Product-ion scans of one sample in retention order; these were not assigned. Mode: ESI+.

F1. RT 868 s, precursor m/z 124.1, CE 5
57.9;61
61.8;33
62.2;56
65.3;40
66.6;46
67.5;33
71.2;33
71.2;35
82.1;46
82.3;31
83.5;75
85.1;33
106.3;100
106.5;30
110.7;32
118.1;57
124.1;41
124.3;33

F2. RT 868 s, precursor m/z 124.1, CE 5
74.0;47
76.2;100
100.4;53
118.6;42
124.1;83

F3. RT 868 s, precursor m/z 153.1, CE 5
68.3;23
69.2;42
69.8;58
79.5;56
82.0;24
85.5;31
87.4;23
97.5;26
99.4;100
110.1;27
113.5;33
114.1;32
119.8;31
132.3;42
146.2;45
149.0;36
153.1;31
153.3;28

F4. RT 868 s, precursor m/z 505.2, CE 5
65.5;23
94.8;26
203.7;54
257.3;100
293.5;29
301.8;55
310.9;31
336.5;60
340.3;23
342.8;45
372.0;29
450.0;26
476.0;23
497.3;25
505.2;34
505.2;32
505.3;52
505.4;23

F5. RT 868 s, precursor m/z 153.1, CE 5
56.9;26
75.6;18
77.4;16
109.1;20
112.1;16
114.1;100
118.9;28
121.4;64
136.1;18
151.1;76

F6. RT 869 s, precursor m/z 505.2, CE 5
168.9;100
344.1;81
460.8;75
505.2;47

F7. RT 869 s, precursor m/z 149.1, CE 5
54.2;66
68.0;69
68.3;58
68.4;64
79.4;100
79.6;52
88.6;96
89.5;68
103.5;56
112.1;58
114.0;74
115.6;60
117.4;98
128.8;78
137.5;54
144.7;60
146.2;68
149.1;60

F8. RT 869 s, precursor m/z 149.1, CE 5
65.5;40
81.0;100
87.5;23
95.1;35
98.7;54
98.8;45
103.4;22
124.9;30
131.6;23
135.1;28
137.9;26
149.1;29
149.1;53

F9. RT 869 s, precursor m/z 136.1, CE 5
54.2;93
60.8;91
62.1;100
65.3;46
75.4;82
79.3;45
81.8;46
82.1;82
94.0;70
96.3;96
98.8;62
99.0;91
100.7;46
101.5;64
101.9;45
102.7;52
110.2;66
112.7;50

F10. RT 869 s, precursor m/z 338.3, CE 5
55.6;22
56.4;25
56.7;24
60.6;22
64.1;37
103.9;52
110.7;82
114.4;37
114.8;100
131.3;49
159.6;22
175.0;28
271.0;31
274.8;33
298.2;45
325.0;84
338.1;37
338.3;76

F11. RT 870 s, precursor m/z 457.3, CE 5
55.1;45
62.6;100
75.6;100
113.8;36
114.9;36
180.9;36
224.8;40
284.1;33
325.1;40
371.2;40
387.8;62
391.8;52
399.2;40
424.9;64
430.3;36
457.3;36
457.4;33

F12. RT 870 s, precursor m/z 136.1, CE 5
108.1;7
117.7;100
117.8;3
131.5;4
136.1;9

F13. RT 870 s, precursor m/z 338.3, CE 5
125.1;100
223.2;100
240.2;48
307.9;72
322.3;97

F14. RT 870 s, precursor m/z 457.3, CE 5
50.2;34
69.7;25
87.3;25
175.1;37
223.4;29
250.0;36
256.8;61
315.2;25
362.8;27
388.9;25
389.4;25
390.0;58
402.3;31
416.3;25
428.1;100
457.3;44
457.3;46
457.4;34

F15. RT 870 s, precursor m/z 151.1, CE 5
52.5;29
57.4;43
61.8;27
62.9;24
67.1;26
70.1;47
74.6;23
79.3;37
82.8;39
83.4;23
108.7;39
108.8;27
127.7;38
133.7;28
136.7;21
143.0;30
145.7;37
151.1;100

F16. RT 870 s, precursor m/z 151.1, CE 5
68.9;69
96.4;58
110.1;77
111.1;58
113.9;58
128.2;100
144.5;77
151.1;96
151.1;85

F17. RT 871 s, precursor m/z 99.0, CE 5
50.1;28
50.5;23
53.6;27
57.5;31
58.5;41
61.2;30
62.4;39
72.0;65
74.5;34
78.6;32
80.6;29
81.3;24
81.9;26
82.3;38
94.7;41
96.0;33
96.3;28
96.9;100

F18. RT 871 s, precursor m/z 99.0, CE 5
54.3;49
57.1;91
58.1;100
60.5;97

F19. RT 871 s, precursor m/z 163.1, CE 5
53.2;75
56.6;45
58.1;53
59.0;48
59.6;65
62.5;45
65.1;45
83.5;61
84.5;43
88.0;63
92.7;50
95.5;100
122.1;42
124.1;59
145.1;43
150.1;57
151.8;68
163.1;80

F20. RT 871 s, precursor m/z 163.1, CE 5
55.7;52
59.5;35
61.1;31
77.3;31
79.7;52
108.0;48
120.0;26
124.1;44
124.3;44
125.1;100
126.3;35
133.0;43
149.1;41
163.1;48

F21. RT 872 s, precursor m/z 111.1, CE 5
53.5;21
78.6;52
89.0;36
104.6;16
111.1;100

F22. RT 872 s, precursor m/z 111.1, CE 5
55.3;42
71.3;31
111.0;74
111.1;48
111.1;100

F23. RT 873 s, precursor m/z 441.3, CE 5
58.2;100
65.2;43
71.4;33
73.1;33
74.9;35
80.8;33
102.4;44
133.3;38
136.1;44
142.1;50
206.4;43
227.1;37
249.9;34
320.8;41
332.3;44
338.7;34
388.1;34
441.3;93

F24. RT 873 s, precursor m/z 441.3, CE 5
63.8;25
71.8;80
75.7;52
110.8;22
117.5;43
201.1;32
218.1;22
278.0;43
313.9;40
353.5;22
358.2;36
361.2;62
373.8;100
409.5;43
429.1;42
429.1;38
441.3;38
441.3;73

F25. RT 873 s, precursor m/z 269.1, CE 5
60.7;22
64.4;20
75.6;22
86.0;25
109.1;44
120.2;41
122.6;20
130.5;22
132.2;20
134.1;25
151.6;24
176.5;22
206.1;24
221.6;23
241.1;76
256.9;28
269.1;100
269.1;38

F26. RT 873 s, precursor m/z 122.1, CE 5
54.1;24
63.0;23
66.0;100
79.0;65
86.4;21
88.2;27
94.1;32
94.9;58
96.8;23
100.4;45
108.7;29
119.9;33
122.1;94

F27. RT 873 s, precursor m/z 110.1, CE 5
51.2;68
63.9;38
66.0;76
70.1;100
107.1;41
110.1;75

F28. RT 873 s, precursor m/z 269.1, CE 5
98.3;5
105.2;10
122.9;26
137.1;9
144.4;9
167.9;8
201.2;8
211.0;5
213.0;23
213.6;6
230.1;11
241.1;6
241.1;21
253.0;9
255.2;8
268.9;7
269.1;100
269.1;18

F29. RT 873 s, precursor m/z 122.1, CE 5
59.2;38
67.1;41
67.6;85
70.6;100
122.1;38

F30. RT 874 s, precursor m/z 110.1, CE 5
50.7;27
70.0;32
90.5;55
110.1;100

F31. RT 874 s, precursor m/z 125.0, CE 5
51.7;42
62.3;38
63.2;75
67.6;38
67.7;40
73.5;42
77.8;56
85.0;40
101.9;46
115.4;52
116.7;61
122.4;44
122.9;52
122.9;46
124.7;58
125.1;79
125.1;100
125.2;46

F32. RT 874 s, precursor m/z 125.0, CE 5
52.3;100
57.0;53
85.0;63
106.7;56
125.1;63
125.1;90

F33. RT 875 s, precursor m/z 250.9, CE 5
55.9;63
59.5;67
59.9;87
69.0;61
73.1;52
77.5;50
79.9;67
133.6;100
133.8;70
164.9;59
168.0;56
169.2;50
188.9;50
198.6;52
198.8;67
214.4;61
222.8;56
236.1;52

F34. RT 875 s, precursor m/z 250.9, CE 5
63.6;45
89.3;25
132.1;21
147.1;21
164.8;21
169.0;21
170.2;23
170.9;32
170.9;48
170.9;45
180.0;55
206.1;27
206.1;24
207.6;55
209.0;25
247.1;100
250.9;34
251.2;44

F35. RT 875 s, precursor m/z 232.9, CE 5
82.8;34
83.4;36
85.0;33
104.4;36
139.6;37
144.9;39
150.2;46
153.9;48
159.0;36
167.5;100
168.9;43
171.6;45
178.6;70
190.1;33
195.3;57
204.9;42
218.1;37
232.8;42

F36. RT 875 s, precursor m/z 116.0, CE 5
59.2;49
63.0;67
74.0;42
112.2;50
114.3;100

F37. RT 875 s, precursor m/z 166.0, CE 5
65.7;22
66.5;25
73.3;18
83.9;18
85.0;94
85.9;20
91.4;18
99.0;36
117.0;28
118.0;21
125.0;100
126.0;72
127.0;68
131.3;27
137.1;23
138.1;35
140.0;33
166.1;19

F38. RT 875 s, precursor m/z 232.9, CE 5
50.5;72
61.8;70
105.0;46
124.1;100
130.9;69
131.9;40
142.9;42
144.0;52
158.9;46
169.0;42
169.1;40
179.1;65
187.6;40
192.7;71
193.1;48
202.0;40
214.9;48
220.1;56

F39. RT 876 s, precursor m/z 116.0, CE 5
92.4;100
96.5;67
116.0;81

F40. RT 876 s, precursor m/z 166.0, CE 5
55.2;18
85.0;67
97.9;18
97.9;38
98.9;21
99.9;22
100.9;20
116.0;47
118.0;22
124.0;18
125.0;19
125.0;100
127.0;42
128.0;35
140.0;16
166.0;30
166.1;21
166.1;18

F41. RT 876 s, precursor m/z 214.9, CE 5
67.0;50
73.9;42
76.7;58
80.8;42
90.2;56
107.2;52
114.9;61
116.9;36
130.0;38
140.9;41
140.9;63
166.5;100
168.3;64
168.5;57
171.9;47
173.6;42
176.1;78
214.9;38

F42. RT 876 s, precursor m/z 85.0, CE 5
50.5;79
57.2;100
76.7;90

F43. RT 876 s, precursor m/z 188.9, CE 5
57.0;100
104.9;58
109.3;52
110.0;61
117.1;90
147.0;48
148.0;88
152.1;55
157.0;45
169.4;97
189.1;61

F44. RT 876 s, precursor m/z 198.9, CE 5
57.0;91
62.9;86
65.8;34
79.5;34
85.0;95
115.0;50
116.9;86
117.9;50
127.1;100
140.9;39
154.9;34
158.0;82
161.0;66
198.9;68

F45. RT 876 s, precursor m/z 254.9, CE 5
93.8;12
96.9;6
98.9;15
108.8;6
115.0;6
126.0;5
132.9;7
140.9;33
160.9;7
188.0;12
204.0;7
213.9;5
214.9;100
215.9;7
216.1;16
216.9;9
219.9;7
220.2;8

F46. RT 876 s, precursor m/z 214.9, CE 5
85.0;33
91.6;32
96.9;41
114.9;18
133.9;14
140.9;65
142.7;22
151.2;17
153.9;36
170.9;22
170.9;49
185.3;17
186.9;15
210.1;79
214.8;18
214.9;68
214.9;100
215.1;22

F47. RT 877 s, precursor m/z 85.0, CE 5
61.5;100

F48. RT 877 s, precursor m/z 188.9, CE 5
102.9;48
104.0;40
113.8;66
148.0;81
149.0;100
156.6;55
189.1;69

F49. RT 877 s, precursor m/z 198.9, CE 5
85.0;36
95.3;20
96.9;26
107.9;15
132.0;23
140.9;65
142.0;29
156.9;20
158.9;29
159.0;16
161.0;16
198.9;100

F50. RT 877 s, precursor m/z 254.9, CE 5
84.9;5
120.9;5
123.7;4
140.9;12
142.9;3
154.9;5
170.9;15
177.1;3
183.6;3
186.9;5
204.2;3
214.9;100
214.9;21
215.4;5
215.9;5
234.9;3
255.1;3
255.2;4

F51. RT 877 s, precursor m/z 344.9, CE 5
56.7;22
80.0;35
170.9;29
187.4;21
193.4;22
205.5;22
214.9;100
227.0;40
254.9;21
287.8;23
287.8;23
288.1;30
291.1;22
295.2;41
311.1;24
316.9;25
328.3;24
344.9;61

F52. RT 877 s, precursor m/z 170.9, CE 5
98.6;100
101.9;14
113.1;14
122.2;13
128.9;14
130.0;28
132.9;17
132.9;31
133.9;13
171.1;22

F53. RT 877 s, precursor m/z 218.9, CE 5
50.9;36
116.9;50
136.0;31
140.9;37
159.0;33
163.0;35
179.1;100
195.9;40
219.1;35

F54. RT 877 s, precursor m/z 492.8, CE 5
214.9;75
320.8;44
324.0;33
329.1;49
344.9;33
385.8;100
391.8;77
402.8;37
406.8;40
407.3;51
413.2;79
424.3;47
451.1;44
455.3;51
476.3;60
483.0;47
492.8;46
492.8;60

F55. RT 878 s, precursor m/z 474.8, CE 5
70.9;47
110.3;64
156.5;38
162.6;44
214.9;54
275.2;32
278.8;32
285.2;36
287.9;36
340.8;52
344.9;100
345.8;34
369.1;34
372.4;52
388.9;38
417.0;44
435.2;60
474.8;50

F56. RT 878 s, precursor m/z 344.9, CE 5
63.7;29
113.0;29
147.1;27
214.0;14
214.9;100
216.7;14
219.7;18
220.9;22
223.2;14
230.9;17
248.1;25
274.5;25
283.9;19
286.8;36
288.8;22
292.4;36
331.3;36
344.9;71

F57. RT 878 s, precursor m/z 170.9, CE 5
80.9;46
96.8;40
99.9;51
112.9;46
130.9;46
133.0;100
133.9;60
152.0;51
158.1;49
168.8;97
171.0;89
171.0;51

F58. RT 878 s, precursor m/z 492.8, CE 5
53.6;38
65.5;37
122.7;38
136.6;52
206.5;35
235.9;33
243.4;36
304.0;42
356.9;39
388.8;42
421.8;100
444.8;47
451.3;58
453.8;36
454.2;39
476.8;33
478.8;53
492.8;30

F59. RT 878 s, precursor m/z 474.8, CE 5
70.4;28
195.9;18
214.9;13
227.9;14
369.1;18
388.8;21
400.2;16
406.8;13
407.0;11
420.6;12
431.3;13
434.0;29
435.9;100
437.8;42
458.3;22
474.8;18

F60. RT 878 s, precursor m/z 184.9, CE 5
53.6;41
54.4;47
86.8;38
92.2;56
99.0;85
100.0;85
101.5;36
119.6;39
121.4;46
135.7;48
141.0;43
144.0;34
145.0;64
157.8;61
160.9;36
169.1;75
170.0;100
182.9;54

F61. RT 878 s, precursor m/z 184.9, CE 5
52.4;25
60.5;16
81.9;100
91.2;21
98.1;19
99.0;17
100.9;27
102.0;15
115.0;19
130.8;16
144.0;21
144.0;16
156.1;26
184.8;16
185.0;63

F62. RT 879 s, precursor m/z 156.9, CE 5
51.2;29
52.1;98
55.3;36
66.5;33
74.9;21
81.7;24
84.9;21
103.0;41
109.5;23
111.4;23
112.8;65
119.0;41
145.2;100
145.7;23
145.7;27
146.0;27
152.5;62

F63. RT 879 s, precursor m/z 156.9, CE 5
60.3;100
65.9;36
67.8;92
73.6;44
90.2;51
96.9;38
97.6;41
118.0;38

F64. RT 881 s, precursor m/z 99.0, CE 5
62.8;100
77.0;66
86.2;66
96.9;97

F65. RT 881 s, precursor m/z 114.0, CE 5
53.1;80
57.6;100

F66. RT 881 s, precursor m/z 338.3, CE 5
79.3;42
80.2;57
85.6;69
111.0;62
116.3;40
119.8;100
185.8;42
212.8;44
245.4;40
274.9;56
283.8;53
290.6;73
305.1;55
311.3;48
322.7;39
326.3;42
334.3;40
338.3;64

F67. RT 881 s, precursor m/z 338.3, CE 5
153.1;100
168.2;78
178.7;24
198.1;24
204.1;49
213.9;42
219.2;59
222.3;66
233.2;27
250.2;88
251.2;32
306.5;41
321.3;51
328.9;32
338.3;63

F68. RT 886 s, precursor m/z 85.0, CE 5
52.3;32
52.7;43
53.6;44
60.7;32
61.2;53
65.9;40
66.5;40
74.4;77
75.2;35
75.5;100
83.0;40
83.2;66
83.4;43
84.6;40

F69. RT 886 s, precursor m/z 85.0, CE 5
68.6;57
70.9;54
76.4;100

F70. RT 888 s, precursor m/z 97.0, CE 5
51.5;66
52.2;22
54.6;34
59.1;24
60.1;26
60.7;24
63.4;100
66.8;26
73.6;35
81.2;27
83.8;80
87.1;49
88.1;20
89.6;53
91.9;38

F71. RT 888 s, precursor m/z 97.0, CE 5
81.2;100
88.0;47

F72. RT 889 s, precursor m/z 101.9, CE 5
51.9;93
52.3;28
52.7;28
59.4;40
61.8;57
62.2;24
62.8;100
69.3;22
73.1;53
74.6;38
79.9;47
85.4;21
93.7;71
97.9;63
100.2;21

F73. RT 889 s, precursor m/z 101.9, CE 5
77.6;100
78.3;54

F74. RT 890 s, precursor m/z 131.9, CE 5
51.0;100
52.6;76
54.6;20
62.7;43
65.6;67
84.4;27
85.5;22
87.0;45
91.9;23
105.6;27
108.3;25
109.2;21
111.0;39
118.1;26
118.8;85
125.4;35
129.1;38
131.9;43

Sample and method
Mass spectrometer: Waters SYNAPT G2-S
